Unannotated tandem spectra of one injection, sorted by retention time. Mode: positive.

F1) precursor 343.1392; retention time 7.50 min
163.0739 100
105.0324 60
164.0741 14
106.0344 9
341.2560 8
327.0748 6
309.1942 5
273.1686 5
240.9050 5
141.0876 4
297.8750 4
323.0752 4
121.1007 4

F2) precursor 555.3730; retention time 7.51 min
309.2740 100
553.2675 43
550.3547 31
549.8554 29
547.3833 26
549.3575 20
283.1699 18
247.2350 18
546.8881 18
310.2810 17
553.3809 17
437.2574 13
133.0895 13
179.1382 12
298.2286 12
551.8890 12
145.0517 12
227.1949 12
438.2390 12
175.1348 11
207.0537 11
314.2772 11
276.1539 11
337.2721 11
437.0661 11
528.9749 11
537.4108 11
184.0733 10
274.1850 10
372.0986 10
419.2295 10
520.1321 10
531.8367 10
548.3984 10
552.3235 10
347.2469 10

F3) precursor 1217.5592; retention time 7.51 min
559.2860 100
841.4458 100
178.0860 94
201.1065 94
273.1650 90
803.4397 87
261.1170 84
441.2136 81
545.2421 81
600.2780 81
695.3660 81
576.2288 77
639.2829 77
745.3378 77
155.0773 74
561.3122 74
689.2864 74
762.2731 74
177.0903 71
202.1133 71
599.2818 71
861.3773 71
1212.6312 71
495.2536 68
560.3046 68
597.2928 68
633.3300 68
942.6967 68
109.0684 65
377.1903 65
697.3676 65
745.5037 65
768.8688 65
129.0704 61
138.0951 61
337.1114 61

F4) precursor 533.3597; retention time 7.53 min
309.2767 100
524.8698 66
310.2773 38
527.3433 28
457.3465 27
531.3669 25
525.3680 19
525.8809 18
531.3236 18
452.3896 17
453.3943 16
527.8460 15
141.1110 14
435.3641 14
177.1071 13
349.1803 11
311.2907 11
102.0629 10
531.4330 9
107.0863 8
203.1729 8
495.1389 8
314.2809 8
439.2263 8
460.7933 8
512.0387 8
514.3672 8
188.1008 8
227.2071 8
239.1495 8
276.1574 8
289.1017 8
257.2506 7
391.3354 7
526.7507 7
528.3535 7

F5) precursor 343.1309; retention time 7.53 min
163.0739 100
105.0321 55
164.0758 22
341.2592 8
319.1814 8
305.2769 6
291.1878 6
253.2484 5
106.0417 5
307.1493 5
247.0914 5
263.2740 5
265.0513 5
283.0154 5
139.1086 4
289.2065 4

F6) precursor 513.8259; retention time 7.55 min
309.2742 100
502.8590 40
505.3317 38
511.3717 34
310.2787 27
511.8687 24
177.0892 23
503.3631 17
211.1333 15
505.8392 12
377.1935 10
481.3434 9
105.0333 9
511.6818 7
512.0252 7
229.0930 7
295.6833 7
377.2363 6
505.8790 6
109.0968 6
178.0956 6
374.2188 6
511.3263 6
106.0335 6
289.1050 6
499.4083 6
504.3322 6
131.0703 5
253.2453 5
260.1285 5
343.0254 5

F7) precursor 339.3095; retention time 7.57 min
337.1023 100
163.0725 6
324.1986 4
95.0842 4
141.1633 4
116.0837 3
321.3120 3
182.1605 3
195.1016 3
241.2108 3
112.1189 3
149.1316 3
258.2497 3
303.3030 3
105.0297 2
125.0915 2

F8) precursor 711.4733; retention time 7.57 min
366.1360 100
365.1346 74
367.1368 17
708.4770 9
133.0854 8
368.1410 7
338.1037 6
337.2335 5
696.0524 5
279.8369 5
287.1612 5
269.7197 4
345.2457 4
365.2162 4
708.3647 4
117.0936 4
195.1516 4
313.1857 4
401.0397 4
436.2604 4
548.3453 4
709.4628 4
127.1499 4
199.0930 4
211.1217 4
271.2008 4
283.2593 4
321.1018 4
366.3227 4
476.5588 4
705.4615 4
197.1146 4
201.1151 4
210.1089 4
228.0529 4
297.0592 4

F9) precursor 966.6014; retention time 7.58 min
962.6937 100
310.2777 97
309.2735 52
295.1194 45
385.3266 44
509.3474 44
243.1569 42
357.0066 41
963.6831 41
209.1418 38
963.6083 38
823.7473 36
926.5720 36
604.2372 35
642.7313 35
183.1332 33
307.1562 33
348.1813 33
689.4016 33
964.7472 33
137.1017 30
251.0921 30
311.2781 30
315.1062 30
433.8966 30
478.3791 30
683.3732 30
904.1718 30
99.0406 29
247.2477 29
345.1644 29
427.3039 29
518.2840 29
613.2975 29
964.6544 26
933.5924 21

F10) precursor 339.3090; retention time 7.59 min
337.1031 100
153.1252 8
303.2994 5
298.1704 4
135.1145 3
111.0562 3
302.2871 3
163.1038 3
205.1187 3
224.2082 3
337.3526 3
163.0759 3
169.9796 3
236.1428 3
257.2379 3
167.1365 2
321.3124 2

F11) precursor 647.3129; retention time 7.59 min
337.1032 100
527.3914 14
303.1207 14
528.3906 12
338.1047 10
239.0860 10
644.5017 10
365.1378 10
567.3819 10
105.0307 8
221.1347 8
279.1754 8
511.7778 8
283.1091 7
95.0861 7
337.1859 7
490.3240 7
500.3729 7
109.0955 7
146.0905 7
195.0587 7
208.1252 7
287.1477 7
479.3311 7
125.0523 6
207.1654 6
249.0987 6
258.9883 6
323.2495 6
331.0177 6
631.2905 6
149.0560 6
163.0784 6
171.1168 6
261.1107 6
283.2596 6

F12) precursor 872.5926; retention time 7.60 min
309.2757 100
310.2787 25
855.6022 15
133.0825 14
311.2824 13
146.1096 8
856.5933 8
309.1823 7
221.1375 7
485.3865 7
681.3908 6
870.4615 6
237.7985 6
862.2062 6
291.2724 6
102.0675 5
365.1375 5
123.0858 5
857.6028 5
835.5704 5
399.2260 5
839.3409 5
113.0639 5
117.0935 5
721.2170 5
856.5236 5
137.1039 4
263.2388 4
280.9420 4
564.3262 4
152.0666 4
213.0876 4
271.7019 4
279.8168 4
308.6842 4
714.8826 4

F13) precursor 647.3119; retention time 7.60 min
337.1011 100
527.3929 22
645.4631 19
636.9545 18
353.2112 12
528.3886 11
124.0781 10
338.1007 10
645.4147 9
280.2527 9
305.9273 9
175.1321 8
243.1264 8
637.9164 8
133.0855 8
347.2506 8
366.1399 8
637.4443 8
97.0973 8
607.3246 8
177.1084 7
287.1459 7
314.3301 7
423.3388 7
463.3059 7
570.4210 7
153.0857 7
211.0956 7
239.0809 7
261.1138 7
304.2292 7
365.1333 7
409.3235 7
581.3802 7
601.4399 7
633.4822 7

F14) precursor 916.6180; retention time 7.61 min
789.9893 100
677.9720 91
321.9285 37
545.9523 35
657.9667 31
229.9166 30
565.9627 28
453.9455 25
247.9282 24
309.2771 24
433.9356 24
250.9095 20
234.9613 20
411.9366 19
543.9620 17
341.9289 16
320.9213 16
451.9537 16
305.1959 15
431.9423 15
675.9910 14
149.9421 14
299.9256 14
357.9612 14
914.5144 13
100.0502 12
195.1404 12
310.2808 12
577.3148 12
432.9375 12
177.1124 11
100.9791 11
486.9749 11
527.1885 11
807.9981 11
350.9796 10

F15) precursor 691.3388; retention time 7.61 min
572.4188 100
571.4185 87
239.0852 77
337.0967 54
142.9337 43
133.0836 41
413.9340 40
527.3881 39
587.4056 38
689.4564 34
291.2046 32
177.1169 31
232.1241 31
359.2224 31
295.6865 30
412.3597 30
616.5857 30
135.0953 29
145.0949 29
309.2783 29
156.0965 28
183.0417 26
613.4991 26
209.0784 25
375.2231 25
380.3239 25
395.3504 25
590.4166 25
669.3986 25
129.0455 24
183.0094 24
225.2542 24
229.0507 24
233.1669 24
261.1289 24
287.1427 24

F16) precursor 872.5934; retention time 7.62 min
309.2755 100
365.1335 60
166.1264 18
321.3159 17
133.0854 17
265.1547 17
310.2863 17
335.2959 17
502.8304 17
870.4537 17
146.0976 16
176.9813 15
178.1152 15
707.4438 15
187.1339 15
855.6187 15
221.1328 14
260.1732 14
295.1884 14
123.1144 14
137.1039 14
149.1363 14
470.3765 14
355.9327 13
678.4253 13
109.0954 12
121.0955 12
164.9268 12
272.0755 12
397.2343 12
405.7433 12
454.3457 12
472.1676 12
515.2104 12
741.4810 12
208.1365 12

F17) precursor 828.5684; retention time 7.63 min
309.2768 100
310.2786 25
811.5791 17
365.1348 11
366.1369 7
825.9676 6
812.5818 5
176.1465 4
265.1632 4
825.4481 4
826.9707 4
474.3215 3
608.3489 3
664.4730 3
770.9263 3
804.0257 3
813.5709 3
95.0861 3
175.1342 3
392.2926 3
411.1516 3
751.9282 3
109.0978 3
418.2611 3
579.9285 3
225.0782 3
231.2132 3
233.1771 3
244.1125 3
758.4627 3
783.6584 3
135.1138 3
189.0453 3
582.9151 3
747.4210 3
777.6923 3

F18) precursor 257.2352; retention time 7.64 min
103.0733 100
149.1302 69
117.0900 57
215.1976 57
159.1358 54
125.0934 48
109.1001 43
145.1208 36
153.1265 36
89.0590 35
201.1809 32
173.1516 31
131.1031 31
135.1151 29
167.1394 29
101.0576 28
163.1443 27
177.1602 27
205.1744 26
202.1903 26
139.1088 24
191.1647 23
123.1134 23
95.0855 22
105.0326 22
111.0768 22
127.1120 22
185.1550 18
187.1710 17
122.1061 17
125.1304 16
164.0776 15
171.1349 15
143.1039 14
181.1547 14
97.0964 14

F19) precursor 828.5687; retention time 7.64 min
309.2763 100
825.9706 20
310.2719 19
365.1331 18
812.5782 18
366.1436 16
811.5750 15
309.1873 14
573.4100 13
243.1443 12
289.2424 12
502.2911 12
117.0882 12
367.1387 12
246.9193 11
426.2686 11
578.8469 11
826.9792 11
115.1127 11
411.2463 11
174.0786 10
825.0768 10
173.1518 10
309.2222 10
326.2169 10
339.0378 10
379.3241 10
563.4102 10
571.0193 10
824.4304 10
146.0904 9
229.1259 9
313.9036 9
348.1774 9
531.2865 9
534.6233 9

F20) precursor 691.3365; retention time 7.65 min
571.4189 100
689.4368 32
590.4442 31
133.0824 30
166.1238 30
108.0844 29
119.0845 27
265.1061 26
314.8625 26
552.2906 26
373.3498 25
415.3225 25
109.0975 24
184.9888 24
199.1209 24
332.2222 24
337.0875 24
439.3634 24
424.2391 23
245.1231 22
296.1858 22
318.2051 22
327.1440 22
340.1993 22
365.1376 22
518.3515 22
111.1148 21
146.0904 21
243.1195 21
269.0962 21
283.2694 21
295.1841 21
177.0963 20
207.1367 20
313.1952 20
343.8209 20

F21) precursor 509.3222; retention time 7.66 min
257.2456 100
239.2346 88
493.3925 38
208.8858 31
211.2486 30
507.3345 30
129.0658 26
143.0854 25
163.1113 25
199.1264 25
217.1964 25
354.2767 25
411.3249 25
449.7971 25
133.0831 24
242.8034 24
313.2804 24
315.2753 24
391.2851 23
419.2050 23
419.3434 23
195.1292 22
225.1080 22
233.2036 22
327.1992 22
354.1907 22
421.3407 22
449.3040 22
454.1168 22
457.3680 22
76.0064 21
111.0791 21
192.1772 21
221.2261 21
485.8171 21
495.4083 21

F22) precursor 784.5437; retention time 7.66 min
309.2764 100
767.5438 29
133.0827 22
781.4210 17
768.5568 13
769.5358 12
365.1324 10
177.1109 9
471.3040 9
782.4907 9
310.2763 9
337.0986 9
180.0921 8
424.1039 8
782.5845 8
591.3842 8
288.9088 8
407.0017 7
573.4162 7
187.1393 7
569.3007 7
221.1392 7
233.1763 7
111.1169 7
293.2096 7
317.2128 7
754.1378 7
782.6569 7
135.0953 6
159.0915 6
160.9904 6
178.1151 6
181.0164 6
184.0813 6
239.1339 6
525.2982 6

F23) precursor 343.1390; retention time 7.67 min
163.0731 100
105.0317 36
164.0778 12
139.1085 3
106.0324 3
155.1020 3
301.2127 3
157.1166 3
191.1313 3
327.2015 3
299.2698 3
300.1681 3
80.9479 3
91.0508 3
97.0640 3
123.1144 3
275.0787 3
327.0768 3
341.2750 3
331.2060 2

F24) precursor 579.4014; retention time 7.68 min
570.9067 100
134.0874 59
571.4181 57
281.2408 36
177.1105 35
340.1224 31
102.0680 29
519.2911 29
139.0757 28
293.1518 27
577.3997 27
144.0764 26
267.1560 26
338.1107 26
151.1095 24
199.0199 24
309.2775 24
107.0863 23
117.0891 23
146.0904 23
164.9242 23
203.0878 23
291.1129 23
528.3806 23
561.2415 23
564.3875 23
572.8357 23
239.1463 22
247.2256 22
269.1028 22
336.7611 22
337.1046 22
349.1724 22
541.1387 22
576.4023 22

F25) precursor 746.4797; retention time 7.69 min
117.0898 100
744.5359 87
177.1083 77
227.0811 53
487.2952 53
743.5587 48
317.1952 47
146.0928 45
306.9505 45
407.3870 45
105.0693 43
254.1381 43
347.2839 42
645.0718 42
677.5040 42
147.1135 40
215.1444 40
287.1846 40
309.1594 40
398.4081 40
111.0456 38
115.0769 38
163.0732 38
186.1263 38
309.1838 38
315.9819 38
491.7953 38
733.4258 38
121.0955 37
205.1272 37
229.1410 37
309.2666 37
429.3624 37
461.3181 37
508.5757 37
157.1166 35

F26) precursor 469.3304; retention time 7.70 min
213.1113 100
157.0826 80
105.0321 59
175.0935 59
386.2208 39
411.2285 39
227.1291 36
239.1478 36
277.0634 34
110.1034 33
295.0511 33
439.1553 33
177.1084 31
233.0702 31
437.2741 31
95.0842 30
239.2291 30
257.1613 30
411.3010 30
425.3079 30
450.3317 30
428.1981 29
109.1018 27
117.0668 27
120.0869 27
146.0977 27
177.0899 27
178.0967 27
227.0602 27
241.1490 27
249.1489 27
268.2067 27
291.2556 27
299.2494 27
426.3403 27
431.2873 27

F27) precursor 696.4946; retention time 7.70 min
309.2750 100
679.4960 32
310.2791 31
680.5027 15
381.1064 11
177.1117 11
287.1577 9
133.0842 8
311.2892 8
221.1350 7
442.3568 6
177.0925 6
337.0961 6
249.0986 5
303.8480 5
118.0896 5
135.1142 5
137.1016 5
253.8467 5
644.7288 5
178.1153 5
423.3880 5
95.0861 5
111.1148 5
121.0986 5
222.1442 5
99.0450 4
105.0674 4
227.1291 4
293.1383 4
393.3134 4
466.8047 4
497.3488 4
692.4012 4
143.0831 4
155.1021 4

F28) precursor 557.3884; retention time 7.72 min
548.9025 100
549.4007 61
371.0979 46
551.3751 42
133.0853 34
373.0915 28
144.0771 27
377.2183 23
539.3947 23
555.3590 23
341.7818 22
549.8986 22
521.3391 20
89.0604 19
111.1127 19
261.1100 19
285.0021 19
365.1243 19
479.3665 19
191.1534 18
225.1767 18
536.5515 18
552.3858 18
109.0996 17
125.1301 17
181.1208 17
224.0632 17
313.2812 17
337.0933 17
340.2105 17
385.3226 17
550.4106 17
149.1291 17
225.0564 17
236.1703 17
428.2537 17

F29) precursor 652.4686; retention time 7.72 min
337.1027 100
309.2767 81
310.2796 24
635.4708 24
338.1062 24
636.4687 15
637.4789 9
311.2885 5
637.4266 5
507.7422 4
161.0586 4
95.0822 4
121.1043 4
421.2430 4
649.3611 4
160.9804 3
233.1794 3
291.2623 3
297.1585 3
307.2119 3
355.2219 3
512.3085 3
117.0926 3
209.0813 3
221.1346 3
299.8171 3
309.3867 3
469.2649 3
636.6066 3
102.0608 3
126.0972 3
175.1322 3
207.0624 3
240.1497 3
262.1815 3
288.2537 3

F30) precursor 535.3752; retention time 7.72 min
527.3840 100
526.8862 96
529.3627 46
417.2495 32
414.7556 31
527.8883 30
528.3840 30
133.0849 29
533.8561 26
313.2701 25
493.3199 25
532.3917 25
333.1822 24
318.2053 24
352.2180 24
494.3294 23
503.3703 23
151.0655 22
533.4244 22
533.8148 22
425.3211 20
137.1319 20
321.0987 20
341.7688 20
344.7544 20
529.0436 20
166.0829 19
177.1139 19
191.1039 19
296.1859 19
325.2088 19
340.7057 19
529.8705 19
239.1402 18
522.5109 18
235.1631 17

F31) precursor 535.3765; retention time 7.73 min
529.3626 100
527.3941 89
526.8839 86
527.8841 54
133.0845 31
433.3043 30
111.0687 28
97.0640 26
243.1505 26
261.1105 26
407.2465 26
524.7172 26
528.3897 26
313.2688 25
417.2354 25
526.6408 25
529.8635 25
267.0844 24
362.2319 24
425.3206 24
445.3388 23
518.3652 23
525.9110 23
111.1148 22
245.1387 22
284.7202 22
414.7595 22
499.3769 22
520.0277 22
530.3669 22
530.8652 22

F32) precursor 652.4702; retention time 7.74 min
337.1016 100
338.1039 40
309.2742 35
635.4696 9
339.1095 6
650.4351 4
123.1210 4
637.4620 4
133.0884 4
410.0478 4
225.0855 4
254.1920 4
295.6933 4
310.2796 4
636.4650 4
179.0664 4
221.1109 4
573.3973 4
621.5372 4
117.0883 3
309.6944 3
353.2933 3
391.2301 3
296.1653 3
335.2195 3
649.4294 3
140.0928 3
227.1260 3
285.2707 3
302.0450 3
365.1322 3
397.2236 3
639.4587 3
261.1048 3
272.1248 3
277.1811 3

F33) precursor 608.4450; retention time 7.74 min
309.2757 100
591.4448 44
310.2808 22
592.4427 16
295.1818 10
395.3596 10
177.0911 9
311.2820 9
293.1790 8
495.3332 8
593.4617 8
175.1443 7
401.1868 7
133.0946 7
279.1487 7
323.2325 7
183.0954 7
301.2631 7
398.3406 7
109.0933 6
121.0998 6
177.1098 6
225.2542 6
268.1545 6
327.1980 6
399.1664 6
419.2335 6
573.2830 6
153.1251 6
217.1876 6
111.1148 6
125.0922 6
134.0827 6
205.1101 6
222.1112 6
272.0001 6

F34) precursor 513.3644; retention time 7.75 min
504.8725 100
177.0892 59
505.3708 35
507.3510 35
499.3563 30
481.3497 26
123.0804 21
499.2350 20
505.8697 19
508.3540 18
133.0855 18
269.2821 18
377.1928 18
294.2079 16
261.7051 15
313.2665 15
105.0317 13
511.3416 13
493.7988 12
278.1961 12
342.1897 12
445.3596 12
227.1349 12
242.9614 12
291.7204 12
505.1781 12
127.1486 11
231.1254 11
361.3204 11
394.2126 11
429.8307 11
505.4909 11
115.0235 11
269.1907 11
392.7336 11
395.2274 11

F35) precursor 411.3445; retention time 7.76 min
393.3398 100
395.3661 75
105.0700 69
251.0455 69
273.0240 59
129.0701 53
219.2110 53
238.1633 51
252.0512 51
165.1259 47
251.1674 47
301.2403 47
91.0527 45
109.0974 45
133.0808 45
157.0966 45
247.2412 45
256.1323 45
93.0671 43
100.9910 43
177.1559 43
255.2009 43
340.2251 43
123.0813 41
136.1213 41
167.0938 41
177.0895 41
339.2281 41
347.1046 41
390.2632 41
391.2104 41
409.3637 41
157.0468 39
168.0899 39
264.8277 39
396.3906 39

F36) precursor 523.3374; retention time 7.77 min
521.2140 100
521.3425 26
193.1203 21
309.2730 20
211.0966 16
314.2771 14
203.1756 10
483.3394 10
310.2863 9
315.2765 9
166.0854 9
143.0878 9
233.1429 8
520.3524 7
212.0991 7
227.1260 7
507.4284 7
105.0297 7
233.0700 7
261.9207 7
484.3561 7
106.0334 6
232.9395 6
374.6802 6
399.1862 6
488.3841 6
106.0662 6
117.0904 6
119.0823 6
177.0845 6
245.0609 6
245.1320 6
281.2486 6
312.2959 6
205.1613 6
228.1398 6

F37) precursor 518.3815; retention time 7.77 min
313.2708 100
245.1365 70
483.3679 65
227.1238 44
484.3668 32
314.2729 30
309.2755 24
246.1413 16
177.0904 14
97.0993 8
189.1109 7
228.1299 7
105.0303 7
377.1884 6
310.2741 6
477.3080 6
481.3600 6
427.2595 5
229.1334 5
153.0931 4
516.3407 4
243.1133 4
378.1933 4
107.0845 4
121.0626 4
163.0783 4
235.0715 4
135.0745 4
171.0994 4
483.2964 4
503.3900 4
111.0792 4
227.0661 4
240.2389 4
322.7394 4
477.9657 4

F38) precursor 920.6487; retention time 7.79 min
789.9885 100
677.9763 60
321.9268 45
565.9620 39
453.9476 24
433.9426 23
319.9296 21
454.9349 17
545.9579 15
678.9777 15
543.9587 14
675.9828 13
790.9942 13
229.9221 12
247.9317 11
657.9697 11
250.9097 10
341.9342 10
431.9451 9
807.9999 9
238.9536 8
391.9304 8
256.9642 8
299.9263 8
403.9516 7
249.9259 7
655.9728 7
563.9669 7
248.9123 7
413.9405 7
268.9231 6
339.9355 6
342.9162 6
451.9456 6
566.9590 6
259.9282 5

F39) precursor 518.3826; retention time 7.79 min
245.1369 100
313.2718 93
177.0878 69
227.1249 69
314.2754 52
483.3643 41
178.0936 40
243.1204 40
309.2768 38
377.1891 30
246.1448 30
481.3502 28
105.0343 26
379.2041 24
503.3879 23
345.9550 20
124.0825 19
241.0748 19
385.6737 19
95.0899 18
105.0693 18
125.0987 18
189.1136 18
215.0919 18
339.2175 18
133.0809 18
495.8156 18
498.4309 18
507.5045 17
347.2431 16
436.0400 16
474.8109 16
485.3663 16
501.3603 16
331.2888 16
425.3250 16

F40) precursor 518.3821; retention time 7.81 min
245.1355 100
313.2719 86
227.1260 79
483.3616 54
246.1362 34
177.0884 27
105.0327 18
314.2710 18
228.1262 15
481.3478 13
484.3676 13
171.1003 12
125.0932 8
178.0927 8
482.3537 7
516.3436 7
190.1266 6
165.0927 6
516.3890 6
177.0368 6
243.1195 5
411.3450 5
189.1143 5
393.7390 5
462.3861 5
209.0754 5
244.1253 5
97.0993 5
123.0791 5
239.2415 5
201.1459 5
363.2011 5
109.0954 4
137.1248 4
358.1754 4
378.1920 4

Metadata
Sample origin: Homo sapiens
MS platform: maXis
Run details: material: skin swab
Study: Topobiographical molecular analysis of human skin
